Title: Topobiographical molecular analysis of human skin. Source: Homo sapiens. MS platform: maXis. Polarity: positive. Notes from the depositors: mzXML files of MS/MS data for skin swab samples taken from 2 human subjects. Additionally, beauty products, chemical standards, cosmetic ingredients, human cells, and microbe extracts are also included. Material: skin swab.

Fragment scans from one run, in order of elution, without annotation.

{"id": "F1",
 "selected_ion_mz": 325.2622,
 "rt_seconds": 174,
 "msms": [[163.1328,100],[107.0709,36],[164.1368,20],[151.0749,10],[184.1022,10],[215.1798,10],[285.2816,10],[295.1406,10],[323.1793,9],[108.0773,8],[178.0977,8],[238.1086,8],[262.7907,8],[309.1801,7]]}

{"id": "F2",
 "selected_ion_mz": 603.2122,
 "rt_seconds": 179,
 "msms": [[603.2039,100],[415.1620,74],[227.0575,24],[209.0471,24],[263.0772,14],[287.1538,12],[417.1637,11],[245.0658,11],[167.0740,10],[416.1700,10],[456.1476,8],[347.8817,8],[332.1170,8],[600.3135,8]]}

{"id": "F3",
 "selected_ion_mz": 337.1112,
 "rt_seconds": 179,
 "msms": [[209.0901,100],[233.0727,96],[221.0794,93],[234.0817,89],[283.1521,89],[199.1248,86],[226.0384,86],[228.0608,86],[219.0648,82],[335.1340,82],[129.0496,79],[144.9863,79],[166.0208,79],[186.0958,79]]}

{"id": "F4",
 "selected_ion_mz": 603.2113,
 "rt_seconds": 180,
 "msms": [[603.2041,100],[415.1617,72],[245.0691,29],[209.0488,20],[227.0588,14],[416.1687,12],[417.1779,9],[263.0797,8],[122.0807,7],[205.0863,7],[374.1577,7],[267.1159,6],[452.6719,6],[174.0739,6]]}

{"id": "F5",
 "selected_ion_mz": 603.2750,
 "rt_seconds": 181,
 "msms": [[415.1635,100],[227.0583,32],[416.1689,26],[245.0695,20],[209.0471,18],[263.0794,6],[246.0708,5],[417.1623,5],[191.0381,5],[153.0206,4],[205.0844,4],[365.1341,4],[291.1112,3],[189.0471,3]]}

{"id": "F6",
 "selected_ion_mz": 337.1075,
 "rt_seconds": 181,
 "msms": [[337.1035,100],[320.1828,14],[335.1805,9],[301.1666,6],[231.1068,5],[151.0826,4],[319.1573,4],[171.0934,4],[268.1003,4],[319.1807,4],[321.1817,4],[147.0334,4],[151.1022,4],[185.0259,4]]}

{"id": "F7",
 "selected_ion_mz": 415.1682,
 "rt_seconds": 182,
 "msms": [[415.1641,100],[263.0795,34],[209.0482,28],[153.0230,20],[171.0323,17],[227.0578,15],[245.0728,15],[165.0215,11],[335.1169,9],[283.2089,9],[123.0139,8],[109.1029,8],[193.0853,8],[237.1766,8]]}

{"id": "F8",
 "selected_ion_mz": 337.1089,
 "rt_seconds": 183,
 "msms": [[337.1041,100],[335.1814,12],[284.1601,6],[99.0840,5],[110.1083,5],[244.1136,5],[279.1578,5],[244.1509,5],[256.1350,5],[263.0904,5],[310.0861,5],[123.0426,5],[136.9811,5],[151.0826,5]]}

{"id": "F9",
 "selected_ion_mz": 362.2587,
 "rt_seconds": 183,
 "msms": [[163.0756,100],[326.2310,59],[105.0322,31],[251.2008,25],[233.1875,23],[308.2205,21],[164.0794,14],[309.2240,10],[252.2021,8],[155.1042,7],[205.1963,6],[324.2163,6],[327.2358,6],[280.2279,5]]}

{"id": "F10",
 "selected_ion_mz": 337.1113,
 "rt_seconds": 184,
 "msms": [[279.1180,100],[159.0099,94],[183.1025,94],[197.1181,87],[283.2257,87],[313.1962,77],[114.9489,74],[163.0749,74],[261.1878,74],[335.2138,74],[181.1543,71],[293.1869,68],[105.0354,65],[131.0450,65]]}

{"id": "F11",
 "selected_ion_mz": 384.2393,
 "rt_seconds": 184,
 "msms": [[384.2339,100],[382.2249,22],[177.1095,13],[373.2066,13],[354.4022,11],[367.2347,9],[225.1126,8],[381.1879,8],[381.7102,8],[155.1001,8],[124.0770,8],[301.1493,8],[346.1075,8],[243.1532,7]]}

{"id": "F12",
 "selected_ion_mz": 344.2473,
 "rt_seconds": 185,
 "msms": [[163.0752,100],[105.0333,61],[181.0479,25],[164.0785,19],[251.2014,17],[308.2241,13],[344.2493,12],[106.0346,10],[140.0444,10],[324.1212,10],[111.0417,9],[202.0508,9],[326.1075,9],[125.0624,9]]}

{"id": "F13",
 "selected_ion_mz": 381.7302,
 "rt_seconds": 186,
 "msms": [[379.2067,100],[188.1014,91],[373.7192,76],[254.1404,56],[177.1118,51],[381.7263,51],[318.1988,49],[157.1049,47],[263.0645,47],[379.6972,47],[149.1337,45],[258.0973,45],[197.0259,44],[376.8161,44]]}

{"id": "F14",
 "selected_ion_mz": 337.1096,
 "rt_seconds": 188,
 "msms": [[335.1817,100],[150.0603,23],[115.0512,20],[139.0484,20],[231.1340,20],[105.0721,20],[113.9746,20],[123.0845,20],[244.1137,20],[116.9315,19],[301.1700,19],[317.0755,19],[137.0579,18],[163.1155,18]]}

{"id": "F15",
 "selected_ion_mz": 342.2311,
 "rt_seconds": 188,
 "msms": [[163.0755,100],[105.0333,38],[342.2285,32],[164.0806,24],[324.2187,22],[326.2366,13],[308.2201,12],[181.0457,12],[249.1819,11],[319.0578,9],[340.2126,9],[137.0579,9],[133.1016,8],[223.1301,8]]}

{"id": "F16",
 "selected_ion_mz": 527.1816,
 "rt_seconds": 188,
 "msms": [[181.0498,100],[343.1002,42],[185.0826,18],[325.0889,17],[138.0304,15],[365.1355,14],[153.0547,14],[186.0769,14],[182.0537,13],[199.0601,13],[366.1363,11],[466.8821,9],[239.0944,9],[273.1343,9]]}

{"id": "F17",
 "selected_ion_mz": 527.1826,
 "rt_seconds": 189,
 "msms": [[181.0493,100],[199.0596,31],[182.0523,17],[343.1017,16],[153.0556,12],[125.0580,12],[154.0606,12],[185.0788,11],[139.0350,7],[325.0833,7],[365.1303,6],[200.0594,5],[356.1824,5],[446.2768,5]]}

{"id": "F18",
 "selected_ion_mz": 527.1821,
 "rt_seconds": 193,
 "msms": [[181.0497,100],[343.1010,21],[185.0800,19],[140.0455,16],[153.0534,14],[199.0588,11],[325.0876,10],[154.0600,8],[182.0522,7],[211.0954,7],[108.0194,6],[313.0872,6],[525.2705,6],[125.0224,6]]}

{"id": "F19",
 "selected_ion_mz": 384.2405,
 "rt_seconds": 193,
 "msms": [[384.2348,100],[282.0861,23],[183.1502,18],[171.1013,11],[230.0671,11],[240.1164,10],[358.2195,10],[185.1532,10],[232.0601,10],[356.1451,10],[181.0511,9],[220.1315,9],[280.1707,9],[304.2110,9]]}

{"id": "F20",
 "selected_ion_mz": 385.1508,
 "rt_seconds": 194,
 "msms": [[385.1464,100],[383.2119,8],[98.9792,6],[205.1234,5],[128.1432,5],[167.9892,5],[206.0915,5],[282.1159,5],[370.1493,5],[335.1826,4],[230.0681,4],[116.8391,4],[197.0065,4],[282.0742,4]]}

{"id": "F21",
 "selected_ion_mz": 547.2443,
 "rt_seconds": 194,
 "msms": [[547.2368,100],[337.1045,87],[338.1053,24],[233.0757,10],[526.9869,9],[365.1332,9],[339.1025,7],[338.0500,6],[227.0351,6],[299.2133,6],[428.1299,6],[415.1667,5],[527.4892,5],[204.0625,5]]}

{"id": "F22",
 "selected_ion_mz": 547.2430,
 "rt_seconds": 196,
 "msms": [[547.2366,100],[337.1027,20],[335.1442,4],[185.1099,4],[233.0770,4],[545.3480,3],[390.2348,3],[327.1605,3],[450.8167,3],[510.2242,3],[248.0877,3],[524.2745,3],[541.4452,3],[545.3121,3]]}

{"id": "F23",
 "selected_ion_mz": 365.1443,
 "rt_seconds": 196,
 "msms": [[251.1283,100],[308.2247,73],[252.2021,72],[327.2339,69],[251.2019,63],[363.1722,63],[151.0411,51],[309.1698,50],[326.2329,46],[291.1542,45],[309.2266,45],[196.0782,39],[289.1359,38],[168.1439,35]]}

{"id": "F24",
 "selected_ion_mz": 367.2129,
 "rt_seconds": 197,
 "msms": [[365.1353,100],[367.2080,28],[251.1275,12],[365.1862,8],[184.2020,4],[105.0326,4],[314.6830,4],[183.1510,4],[193.0771,4],[243.1040,4],[363.9073,4],[200.1223,4],[210.1258,4],[231.0978,4]]}

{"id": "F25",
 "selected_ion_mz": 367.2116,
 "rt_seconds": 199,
 "msms": [[365.1342,100],[251.1244,12],[365.1956,10],[293.1306,5],[331.1828,5],[243.0957,5],[202.0790,4],[263.0581,4],[309.1613,4],[162.0607,3],[182.0827,3],[273.1868,3],[321.2173,3],[312.2151,3]]}

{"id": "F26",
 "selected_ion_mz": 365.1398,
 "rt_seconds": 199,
 "msms": [[365.1348,100],[251.1264,7],[309.1632,5],[185.1124,5],[252.1978,4],[270.2206,3],[148.0937,3],[227.1039,3],[277.0919,3],[285.1933,3],[157.0177,3],[289.1357,3],[310.2331,3],[141.1194,3]]}

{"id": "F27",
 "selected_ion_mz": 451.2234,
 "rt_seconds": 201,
 "msms": [[217.1065,100],[433.2072,77],[173.0801,35],[261.1332,33],[345.1551,20],[218.1098,17],[389.1784,16],[111.0431,15],[155.0711,14],[323.1675,11],[101.0607,9],[434.2106,9],[174.0825,7],[235.1157,7]]}

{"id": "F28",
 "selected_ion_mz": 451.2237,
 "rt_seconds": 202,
 "msms": [[217.1072,100],[433.2055,74],[173.0803,34],[155.0701,21],[434.2109,19],[111.0447,16],[261.1342,16],[218.1106,14],[389.1771,13],[345.1512,11],[323.1671,7],[435.2125,6],[346.1604,5],[235.1167,5]]}

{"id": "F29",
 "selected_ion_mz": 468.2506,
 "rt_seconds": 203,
 "msms": [[217.1068,100],[433.2059,74],[323.1696,25],[173.0809,23],[155.0708,21],[434.2058,21],[235.1173,18],[261.1327,18],[111.0444,17],[218.1116,11],[389.1787,10],[345.1516,8],[451.2171,8],[327.1435,6]]}

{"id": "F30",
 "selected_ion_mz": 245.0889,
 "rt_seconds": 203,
 "msms": [[245.0849,100],[181.0619,61],[243.2279,12],[145.0140,11],[218.1093,9],[164.0768,8],[115.0427,8],[184.0535,8],[191.0351,8],[106.0363,7],[95.0544,7],[207.2132,7],[183.0566,6],[186.0470,6]]}

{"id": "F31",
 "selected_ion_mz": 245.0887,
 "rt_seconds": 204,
 "msms": [[245.0849,100],[181.0619,54],[145.0172,13],[163.0269,8],[209.1552,8],[182.0607,7],[210.1542,6],[100.9907,6],[155.9357,5],[205.1317,4],[124.0501,4],[183.0592,4],[221.0882,4],[95.0835,4]]}

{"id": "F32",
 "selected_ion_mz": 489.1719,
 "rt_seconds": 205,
 "msms": [[251.0789,100],[163.0271,78],[145.0147,66],[181.0327,26],[273.0634,26],[115.0405,25],[145.0677,22],[440.4819,22],[487.2232,22],[110.0728,22],[120.0830,22],[211.0230,22],[270.1584,22],[284.1767,22]]}

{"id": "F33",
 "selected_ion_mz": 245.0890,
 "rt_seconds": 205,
 "msms": [[181.0615,100],[145.0160,38],[100.9894,16],[209.1517,15],[124.0482,13],[149.0136,13],[182.0623,12],[115.0426,11],[173.0862,11],[233.1090,11],[103.0558,11],[145.1084,11],[183.0620,11],[191.1477,11]]}

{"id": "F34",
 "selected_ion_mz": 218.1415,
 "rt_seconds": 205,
 "msms": [[201.1124,100],[129.0541,27],[202.1105,21],[111.0414,17],[130.0566,12],[183.1010,8],[184.1289,7],[139.0155,6],[173.0774,6],[177.0932,6],[178.0577,6],[105.0353,5],[139.1257,5],[99.0424,5]]}

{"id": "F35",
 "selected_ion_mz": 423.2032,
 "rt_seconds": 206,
 "msms": [[223.0934,100],[225.1097,20],[224.0996,18],[421.2403,6],[311.1901,6],[312.1449,5],[92.0600,5],[241.1011,5],[293.1732,5],[361.2401,5],[275.1656,5],[287.0938,5],[197.1208,5],[291.1306,5]]}

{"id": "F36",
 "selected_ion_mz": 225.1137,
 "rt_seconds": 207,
 "msms": [[223.0951,100],[133.0980,18],[149.0554,15],[208.0384,13],[127.0731,13],[145.0989,11],[109.1000,10],[109.9874,9],[191.1808,9],[206.0728,9],[151.1129,8],[153.0934,8],[201.1332,8],[192.9776,8]]}

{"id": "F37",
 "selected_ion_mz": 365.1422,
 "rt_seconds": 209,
 "msms": [[243.1010,100],[252.2074,73],[363.1760,60],[363.2206,60],[204.9354,46],[107.0934,44],[206.0442,44],[349.2032,43],[178.1348,41],[261.1042,40],[310.1737,40],[117.0510,38],[191.0928,38],[229.1130,38]]}

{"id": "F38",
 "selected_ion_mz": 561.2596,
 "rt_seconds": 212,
 "msms": [[201.0234,100],[303.7118,100],[453.3366,97],[109.1029,93],[164.1049,93],[200.1307,93],[350.1814,93],[365.1341,93],[419.1060,93],[249.0439,90],[300.1255,90],[545.3264,86],[348.2195,83],[372.7246,83]]}

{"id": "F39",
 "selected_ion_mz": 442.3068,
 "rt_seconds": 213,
 "msms": [[442.3003,100],[147.1021,30],[425.2735,25],[317.1096,21],[103.0755,17],[173.1142,14],[177.1162,11],[235.1522,11],[233.0759,10],[217.1489,8],[251.1087,7],[105.0334,7],[217.0799,7],[130.0477,6]]}

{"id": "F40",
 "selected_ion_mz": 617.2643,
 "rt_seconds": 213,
 "msms": [[614.7555,100],[505.9617,73],[133.0879,61],[614.2426,61],[133.0489,58],[337.0951,53],[317.1141,47],[614.0122,47],[265.2008,46],[419.2484,46],[182.9949,44],[276.1363,44],[338.1122,44],[438.2567,44]]}

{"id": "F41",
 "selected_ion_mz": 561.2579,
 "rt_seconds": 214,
 "msms": [[337.1059,100],[249.1457,95],[187.1172,63],[304.0999,63],[183.1025,60],[328.8349,60],[435.1277,60],[494.2581,60],[501.2139,60],[153.0885,58],[489.1831,58],[507.5193,58],[518.0743,58],[114.1041,56]]}

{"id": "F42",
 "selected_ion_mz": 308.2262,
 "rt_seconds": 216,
 "msms": [[215.1846,100],[246.1249,66],[192.1362,63],[197.1154,63],[122.0577,61],[132.0874,61],[136.0747,61],[251.1107,59],[275.1263,59],[180.1336,56],[183.1726,56],[121.0963,54],[155.1102,54],[231.1433,54]]}

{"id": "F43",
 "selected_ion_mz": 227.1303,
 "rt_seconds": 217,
 "msms": [[163.1123,100],[209.1159,53],[181.1212,49],[135.1174,40],[149.0600,32],[145.1027,28],[107.0857,20],[119.0858,19],[121.1030,17],[209.1578,17],[93.0696,17],[175.1250,15],[152.0497,13],[203.0676,13]]}

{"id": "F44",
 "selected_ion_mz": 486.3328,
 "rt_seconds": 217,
 "msms": [[486.3258,100],[470.3083,14],[103.0763,13],[147.1015,9],[173.1187,8],[198.0154,7],[191.1216,7],[347.1221,7],[105.0701,6],[430.2144,6],[430.8085,6],[445.8993,6],[163.1486,6],[289.1563,6]]}

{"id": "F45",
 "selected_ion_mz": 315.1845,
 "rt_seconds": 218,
 "msms": [[149.0594,100],[105.0332,38],[157.0876,17],[211.0743,16],[189.1645,13],[269.0878,12],[141.1266,10],[151.1158,10],[223.1783,10],[145.0224,10],[205.1551,10],[209.1215,10],[148.9809,9],[253.1273,9]]}

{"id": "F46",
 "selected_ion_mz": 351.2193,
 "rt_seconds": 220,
 "msms": [[349.1943,100],[349.1548,79],[224.0728,68],[182.1219,66],[110.0771,63],[114.9831,63],[155.1052,63],[162.0786,63],[333.0783,63],[139.9786,61],[142.1347,61],[292.2413,61],[327.0707,61],[210.1058,58]]}

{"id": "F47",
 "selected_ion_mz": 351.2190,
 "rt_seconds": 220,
 "msms": [[351.2141,100],[349.1581,14],[349.2008,11],[194.2089,8],[305.2384,8],[107.0853,7],[163.1131,7],[255.1783,7],[277.0888,7],[283.1623,7],[293.1815,7],[331.2445,7],[340.1592,6],[99.0405,6]]}

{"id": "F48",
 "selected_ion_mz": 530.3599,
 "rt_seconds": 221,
 "msms": [[217.0793,100],[147.0984,88],[513.3266,82],[280.1855,57],[515.3190,57],[95.0855,55],[117.0433,53],[149.0658,53],[173.1190,53],[343.1546,53],[359.1598,53],[105.0660,51],[235.0594,51],[288.9973,51]]}

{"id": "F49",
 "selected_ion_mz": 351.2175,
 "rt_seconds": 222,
 "msms": [[351.2132,100],[349.1960,28],[349.1585,9],[135.0795,7],[159.0826,6],[323.1412,6],[285.1801,6],[286.2153,6],[292.1019,6],[291.1206,5],[286.0841,5],[304.1811,5],[105.0681,5],[159.1136,5]]}

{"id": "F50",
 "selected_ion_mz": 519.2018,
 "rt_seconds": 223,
 "msms": [[519.1957,100],[498.4848,12],[507.4961,11],[517.3078,10],[150.0652,7],[163.1562,7],[315.1736,7],[156.0749,6],[424.7219,6],[517.2531,6],[119.0872,6],[170.0780,6],[255.0385,6],[265.0227,6]]}

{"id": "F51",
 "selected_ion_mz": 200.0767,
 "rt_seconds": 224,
 "msms": [[155.0161,100],[91.0541,76],[200.0729,25],[176.9743,11],[156.0174,9],[183.1617,8],[115.9745,7],[152.0520,7],[101.0599,7],[159.9415,6],[168.1078,6],[149.0318,6],[156.9804,5],[157.0527,5]]}

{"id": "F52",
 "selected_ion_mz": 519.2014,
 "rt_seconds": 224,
 "msms": [[519.1949,100],[133.0879,5],[237.0818,5],[510.0266,5],[267.1537,5],[299.1170,5],[220.0725,4],[303.2233,4],[497.9297,4],[162.0608,4],[362.1176,4],[395.7137,4],[174.0687,4],[286.0773,4]]}

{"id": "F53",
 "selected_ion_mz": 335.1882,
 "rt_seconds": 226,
 "msms": [[150.0627,100],[105.0327,81],[120.0793,79],[272.1639,54],[214.1281,51],[327.1245,47],[328.1502,44],[108.0855,40],[179.1075,40],[198.0628,40],[311.1876,40],[316.2475,40],[321.0927,40],[333.1761,40]]}

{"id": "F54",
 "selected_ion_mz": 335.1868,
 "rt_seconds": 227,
 "msms": [[149.0611,100],[150.0644,100],[333.0950,87],[153.1278,61],[160.9892,59],[182.1485,59],[288.1290,54],[178.0737,52],[233.0727,52],[317.1321,52],[293.1596,50],[296.0708,50],[296.1530,50],[333.1288,50]]}

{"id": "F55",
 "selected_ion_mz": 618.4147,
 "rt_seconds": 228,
 "msms": [[618.4076,100],[337.0994,14],[323.1909,11],[337.1899,10],[133.0890,9],[241.0735,9],[305.8429,8],[435.2271,8],[436.6926,8],[199.1191,8],[472.2593,8],[87.0495,8],[111.0806,8],[194.1145,7]]}

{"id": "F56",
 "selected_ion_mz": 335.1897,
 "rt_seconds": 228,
 "msms": [[150.0592,100],[149.0628,75],[105.0307,62],[333.1675,62],[333.2031,62],[205.0948,52],[243.1421,52],[326.1576,52],[94.0722,50],[178.9983,48],[243.2072,48],[109.0966,46],[150.9872,44],[312.1202,44]]}

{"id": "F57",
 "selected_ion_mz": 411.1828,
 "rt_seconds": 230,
 "msms": [[217.0831,100],[218.0854,15],[311.1219,10],[223.0793,6],[219.0891,4],[232.0860,3]]}

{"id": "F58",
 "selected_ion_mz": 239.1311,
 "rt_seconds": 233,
 "msms": [[163.0759,100],[105.0332,57],[164.0801,19],[165.0759,4]]}

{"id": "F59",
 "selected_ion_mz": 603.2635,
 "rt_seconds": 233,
 "msms": [[365.1350,100],[261.1085,25],[366.1382,25],[365.1865,9],[262.1107,8],[367.1307,6],[199.1283,6],[168.1078,6],[133.0833,5],[219.1002,5],[498.2758,5],[564.3518,5],[136.0890,5],[177.0617,5]]}

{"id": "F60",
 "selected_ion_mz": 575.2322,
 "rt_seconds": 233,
 "msms": [[337.1050,100],[261.1068,33],[338.1096,29],[339.1250,13],[365.1431,13],[252.1285,11],[358.0840,10],[459.2617,9],[340.0771,9],[131.1068,8],[358.1329,8],[133.0846,8],[239.0914,8],[205.0750,7]]}

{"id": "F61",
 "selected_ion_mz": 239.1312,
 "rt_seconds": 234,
 "msms": [[163.0753,100],[105.0336,55],[164.0795,11],[106.0356,5],[237.2135,4],[127.1143,3]]}

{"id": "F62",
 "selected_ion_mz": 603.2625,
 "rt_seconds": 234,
 "msms": [[365.1341,100],[261.1097,25],[603.2568,25],[366.1357,21],[232.1297,15],[243.1494,11],[179.0090,10],[233.1305,10],[254.1501,10],[337.0978,9],[273.1179,9],[200.1278,8],[102.0652,8],[111.0807,8]]}

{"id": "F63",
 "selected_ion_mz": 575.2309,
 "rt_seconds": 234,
 "msms": [[337.1043,100],[338.1049,25],[365.1386,25],[261.1113,22],[259.0890,14],[217.1317,12],[366.1420,12],[337.1490,10],[549.1855,10],[562.0464,10],[117.0713,9],[239.1345,9],[261.1389,9],[336.3048,9]]}

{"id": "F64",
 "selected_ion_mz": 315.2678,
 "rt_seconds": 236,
 "msms": [[212.2012,100],[149.0597,67],[213.2043,30],[105.0339,11],[214.2089,7],[150.0571,4],[219.0973,4],[179.1102,4],[107.0380,4],[225.1635,4],[230.2010,4],[253.1558,4],[279.1448,4],[313.1366,4]]}

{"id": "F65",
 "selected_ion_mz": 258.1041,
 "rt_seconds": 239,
 "msms": [[163.0750,100],[258.1006,36],[105.0344,28],[239.1286,25],[164.0787,11],[240.1311,10],[160.9896,6],[106.0369,4],[179.0012,4]]}

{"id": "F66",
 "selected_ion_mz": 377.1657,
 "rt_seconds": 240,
 "msms": [[258.1014,100],[295.0880,20],[179.0039,12],[259.1035,10],[105.0346,9],[107.0873,8],[359.2076,8],[363.3043,7],[315.2054,6],[117.0068,6],[157.1001,6],[283.0251,6],[367.6555,6],[160.9995,6]]}

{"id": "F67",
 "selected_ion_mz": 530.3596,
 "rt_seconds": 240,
 "msms": [[530.3549,100],[147.0998,22],[253.0135,19],[298.1672,15],[103.0739,14],[115.0534,12],[194.9744,12],[520.0309,11],[105.0377,11],[125.0914,11],[414.0771,11],[309.0648,10],[296.1908,10],[148.1036,10]]}

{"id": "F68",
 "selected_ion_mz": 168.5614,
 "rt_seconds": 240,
 "msms": [[107.0832,100],[105.0299,95],[111.0430,86],[166.0537,84],[135.0795,81],[101.0233,60],[99.0421,57],[109.1029,57],[151.0656,53],[106.0372,47],[125.1019,45],[165.0411,45],[147.0335,43],[151.1487,43]]}

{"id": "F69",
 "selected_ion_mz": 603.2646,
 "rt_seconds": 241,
 "msms": [[365.1362,100],[601.2474,75],[366.1351,36],[261.1094,33],[603.2581,10],[365.2006,7],[277.0790,5],[225.0442,5],[367.1489,5],[599.5588,5],[601.0370,5],[186.1069,5],[349.1590,5],[551.2615,5]]}

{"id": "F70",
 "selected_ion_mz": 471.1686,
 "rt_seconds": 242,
 "msms": [[471.1628,100],[233.0759,11],[261.1115,10],[376.0718,7],[267.1537,7],[203.0470,7],[263.1067,7],[330.6693,7],[233.1154,6],[173.9940,6],[189.0452,6],[236.0804,6],[281.1949,6],[323.1162,6]]}

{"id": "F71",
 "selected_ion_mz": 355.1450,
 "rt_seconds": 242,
 "msms": [[236.0802,100],[155.0712,16],[237.0789,10],[273.0638,7],[355.1400,6],[145.0164,6],[192.0875,5],[255.0483,5],[181.0634,5],[274.0706,5],[163.0266,4],[291.0752,4],[353.2279,4],[195.1021,3]]}

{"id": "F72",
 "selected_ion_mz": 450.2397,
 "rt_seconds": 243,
 "msms": [[433.2069,100],[434.2094,22],[155.0698,15],[236.0794,9],[111.0435,6],[450.2333,5],[435.2127,5],[389.1778,4],[113.0599,3]]}

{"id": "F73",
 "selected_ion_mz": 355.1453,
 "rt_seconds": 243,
 "msms": [[236.0803,100],[273.0630,18],[155.0709,14],[355.1406,10],[258.1030,10],[145.0163,9],[163.0270,8],[261.1317,8],[181.0578,7],[214.0847,6],[291.0741,6],[199.0209,6],[111.0443,5],[203.0553,5]]}

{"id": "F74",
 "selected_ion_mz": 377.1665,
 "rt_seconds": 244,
 "msms": [[258.1000,100],[160.9917,9],[259.1065,8],[295.0852,8],[197.0127,6],[179.0008,5],[277.0748,4],[313.0965,3],[231.0947,3],[219.0271,3]]}

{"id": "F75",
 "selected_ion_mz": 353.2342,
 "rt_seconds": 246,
 "msms": [[353.2289,100],[289.1126,65],[322.1147,19],[155.0723,14],[300.1070,12],[273.0659,9],[145.0170,9],[163.0267,9],[100.9904,8],[245.0860,7],[351.2150,7],[214.0853,6],[173.0842,6],[261.1004,6]]}

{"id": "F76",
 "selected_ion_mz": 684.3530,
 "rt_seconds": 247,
 "msms": [[433.2057,100],[155.0707,78],[649.3066,76],[684.3448,65],[217.1061,38],[667.3136,37],[323.1675,36],[173.0809,32],[353.2309,31],[111.0444,27],[451.2153,27],[650.3104,27],[434.2120,27],[668.3195,25]]}

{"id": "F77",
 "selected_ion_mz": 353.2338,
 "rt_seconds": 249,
 "msms": [[353.2302,100],[351.2148,22],[134.9871,9],[300.0996,8],[127.0784,7],[307.8528,7],[167.1064,7],[197.0511,7],[313.3159,7],[322.1447,7],[100.9813,6],[285.1700,6],[288.2000,6],[88.0785,6]]}

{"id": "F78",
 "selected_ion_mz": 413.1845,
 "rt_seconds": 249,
 "msms": [[209.1412,100],[217.0476,97],[369.1515,90],[175.1090,86],[298.1720,86],[315.2441,86],[351.2239,86],[353.2316,86],[387.9403,86],[297.1051,83],[353.1494,83],[115.0790,79],[140.0421,79],[193.0854,79]]}

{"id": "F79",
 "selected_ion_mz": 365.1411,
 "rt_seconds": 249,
 "msms": [[365.1361,100],[243.0978,5],[172.0545,4],[286.1648,4],[176.0946,4],[228.0452,4],[258.1024,4],[292.1290,4],[244.1106,4],[211.1445,3],[225.1077,3],[235.2057,3],[302.1785,3],[304.2421,3]]}

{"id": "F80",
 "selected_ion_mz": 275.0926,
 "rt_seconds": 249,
 "msms": [[145.1019,100],[121.0627,45],[257.2470,45],[123.0802,42],[131.0542,42],[218.0952,42],[250.2220,42],[129.0677,40],[257.1545,40],[109.0676,38],[191.0077,38],[265.0875,38],[273.1212,38],[191.0517,37]]}

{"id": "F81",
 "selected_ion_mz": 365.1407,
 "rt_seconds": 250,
 "msms": [[224.0817,100],[165.0896,90],[293.2097,86],[103.0761,83],[139.1142,83],[149.0998,83],[179.0011,83],[301.1839,83],[329.2210,83],[93.0318,79],[117.0563,79],[195.0383,79],[106.0323,76],[147.0383,76]]}

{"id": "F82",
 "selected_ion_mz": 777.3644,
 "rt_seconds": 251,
 "msms": [[266.1116,100],[155.0705,94],[237.1339,90],[435.0616,90],[433.7562,87],[449.3025,87],[764.3984,87],[694.2135,84],[131.0838,81],[221.1180,81],[474.2280,81],[99.0445,77],[185.1025,77],[255.1433,77]]}

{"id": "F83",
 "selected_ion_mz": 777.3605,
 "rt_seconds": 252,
 "msms": [[777.3517,100],[327.1462,7],[437.1884,6],[105.0660,5],[628.0055,5],[190.0581,5],[383.2394,5],[640.3838,5],[155.1077,5],[428.9121,5],[494.8465,5],[582.7348,5],[107.0894,4],[194.1119,4]]}

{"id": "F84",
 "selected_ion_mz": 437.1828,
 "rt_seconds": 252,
 "msms": [[377.1539,100],[235.1286,38],[317.1400,36],[435.2699,30],[105.0314,17],[119.0851,17],[225.1068,17],[435.2396,16],[236.1337,16],[428.2452,16],[130.0636,15],[273.1837,15],[418.1093,15],[131.0850,14]]}

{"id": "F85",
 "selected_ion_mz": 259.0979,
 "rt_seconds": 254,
 "msms": [[164.0777,100],[163.0788,66],[257.2500,48],[179.1127,46],[221.1563,46],[106.0343,42],[163.1155,39],[109.1029,36],[225.1514,36],[240.1624,36],[167.1089,34],[215.1826,34],[254.8097,34],[121.0940,33]]}

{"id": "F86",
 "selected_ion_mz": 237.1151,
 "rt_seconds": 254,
 "msms": [[163.0750,100],[105.0327,99],[115.0738,67],[125.0957,34],[227.0549,20],[228.0368,16],[98.0693,14],[124.0438,14],[172.0623,14],[139.0742,14],[198.0180,14],[219.2126,13],[96.0184,12],[97.0679,12]]}

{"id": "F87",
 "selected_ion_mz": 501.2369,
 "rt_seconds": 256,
 "msms": [[501.2305,100],[261.1093,68],[133.0872,24],[146.0921,23],[124.0811,21],[190.1184,8],[177.1117,8],[499.2694,8],[168.1043,8],[337.1039,7],[162.1013,7],[262.1135,6],[465.2837,6],[152.0643,6]]}

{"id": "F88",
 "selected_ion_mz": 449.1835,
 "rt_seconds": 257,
 "msms": [[449.1785,100],[447.3025,6],[415.2314,6],[133.0833,5],[156.0724,5],[190.1183,4],[99.0432,4],[170.0313,4],[144.0804,3],[227.1249,3],[318.2415,3],[345.1834,3],[377.2642,3],[139.0474,3]]}

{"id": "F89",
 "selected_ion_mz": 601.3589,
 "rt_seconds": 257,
 "msms": [[365.1361,100],[283.1667,41],[107.0487,41],[261.1086,39],[133.0893,31],[366.1405,27],[284.1710,23],[189.1281,16],[177.1076,15],[585.6470,13],[155.1004,11],[102.0696,11],[190.1321,11],[398.7494,10]]}

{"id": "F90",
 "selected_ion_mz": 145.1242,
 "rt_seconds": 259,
 "msms": [[145.1235,100],[103.0743,41],[117.0911,36],[118.0948,15],[117.0605,9],[103.9561,9],[115.0702,9],[127.1120,9],[104.0149,8],[116.9830,8],[106.0036,7],[119.0459,7],[97.9649,7],[107.0831,6]]}

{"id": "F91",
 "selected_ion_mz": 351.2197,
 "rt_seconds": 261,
 "msms": [[351.2144,100],[349.1984,12],[251.1238,9],[272.1328,7],[259.1319,7],[205.1261,6],[304.0790,6],[135.0910,6],[245.1555,6],[121.0415,6],[129.0879,6],[296.1461,6],[153.0884,6],[178.1362,6]]}
